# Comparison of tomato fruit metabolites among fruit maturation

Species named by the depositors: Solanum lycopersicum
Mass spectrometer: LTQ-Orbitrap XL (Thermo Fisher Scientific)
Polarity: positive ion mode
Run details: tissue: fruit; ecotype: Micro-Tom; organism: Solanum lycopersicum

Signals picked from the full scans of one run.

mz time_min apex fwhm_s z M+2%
556.286 20.06 1.9e5 12 2 -
677.282 20.06 1.2e5 12 1 -
124.039 20.06 7.8e4 97 - -
387.165 20.06 6.1e4 12 - -
1094.538 20.06 5.3e4 12 1 -
449.108 20.09 6.4e4 12 - -
1101.696 20.12 1.3e5 178 - -
151.112 20.15 5.2e4 12 - -
296.270 20.18 2.4e5 19 1 -
832.469 20.18 1.7e5 16 1 -
188.165 20.18 1.3e5 14 - -
350.217 20.18 1.1e5 11 - -
199.235 20.18 6.1e4 21 - -
474.233 20.18 4.6e4 9 - -
148.638 20.18 4.5e4 7 - -
668.331 20.21 3.2e5 9 2 -
490.873 20.21 1.6e5 11 3 -
818.412 20.21 1.4e5 184 1 -
743.289 20.24 2.1e5 11 2 -
758.809 20.24 1.4e5 9 2 -
496.198 20.24 1.4e5 7 3 -
751.814 20.24 7.5e4 12 2 -
766.796 20.24 5.5e4 10 2 -
973.415 20.24 5.0e4 7 - -
750.821 20.24 4.5e4 9 2 -
282.218 20.27 3.5e5 14 1 -
108.502 20.27 2.8e5 9 - -
635.807 20.27 2.3e5 15 2 -
716.833 20.27 1.9e5 9 2 -
738.815 20.27 1.8e5 9 2 -
108.613 20.27 1.4e5 9 - -
1433.161 20.27 1.4e5 9 - -
727.824 20.27 1.3e5 12 2 -
725.365 20.27 8.3e4 7 - -
919.060 20.27 7.1e4 7 - -
1021.471 20.27 6.0e4 10 - -
811.919 20.27 5.6e4 174 - -
632.379 20.27 5.4e4 8 - -
485.548 20.27 5.2e4 12 3 -
1350.625 20.30 3.6e5 8 2 -
1106.538 20.30 2.0e5 11 1 -
513.197 20.30 1.5e5 11 1 -
550.895 20.30 6.9e4 5 - -
562.286 20.30 6.4e4 12 2 -
900.752 20.30 5.3e4 8 3 -
944.485 20.30 4.5e4 8 - -
652.318 20.33 4.4e5 16 2 -
140.955 20.33 2.0e5 8 - -
661.255 20.33 1.9e5 11 2 -
974.496 20.33 1.7e5 11 1 -
676.775 20.33 1.5e5 11 2 -
441.508 20.33 1.4e5 10 3 -
645.790 20.33 1.3e5 11 2 -
141.067 20.33 1.2e5 8 - -
907.435 20.33 8.1e4 8 - -
902.093 20.33 6.7e4 8 - -
430.858 20.33 6.4e4 8 - -
206.081 20.33 6.4e4 78 - -
669.780 20.33 6.1e4 11 - -
1277.605 20.33 5.5e4 9 2 -
668.786 20.33 5.2e4 8 - -
178.086 20.33 4.8e4 120 - -
553.773 20.35 3.8e5 11 2 -
634.799 20.35 2.8e5 11 2 -
830.453 20.35 2.7e5 15 1 -
656.781 20.35 2.1e5 11 2 -
436.184 20.35 1.7e5 11 3 -
472.746 20.35 1.5e5 10 2 -
487.751 20.35 1.5e5 11 2 -
852.411 20.35 1.2e5 8 3 -
846.734 20.35 1.1e5 8 3 -
568.778 20.35 9.5e4 11 2 -
406.725 20.35 8.5e4 8 - -
253.071 20.35 8.0e4 25 - -
668.400 20.35 7.9e4 13 1 -
864.705 20.35 6.0e4 8 - -
684.761 20.35 5.3e4 6 - -
115.075 20.35 5.2e4 41 - -
818.914 20.40 1.3e5 171 - -
231.106 20.40 5.1e4 29 - -
533.283 20.43 4.4e5 11 2 -
1284.606 20.43 1.3e5 8 2 -
430.331 20.43 9.5e4 10 - -
1048.533 20.43 9.0e4 10 1 -
828.438 20.43 7.3e4 8 - -
862.748 20.43 7.0e4 8 3 -
451.123 20.43 5.9e4 8 - -
858.079 20.43 5.7e4 11 - -
834.407 20.43 4.5e4 135 - -
873.089 20.46 2.1e5 7 3 -
563.795 20.46 2.0e5 8 - -
650.812 20.46 1.8e5 8 2 -
672.794 20.46 1.3e5 7 2 -
446.859 20.46 1.2e5 10 3 -
1301.119 20.46 1.2e5 7 1 -
661.803 20.46 7.9e4 8 - -
857.409 20.46 6.4e4 11 - -
452.183 20.46 6.2e4 7 - -
649.219 20.46 6.0e4 7 - -
731.328 20.49 1.3e5 6 - -
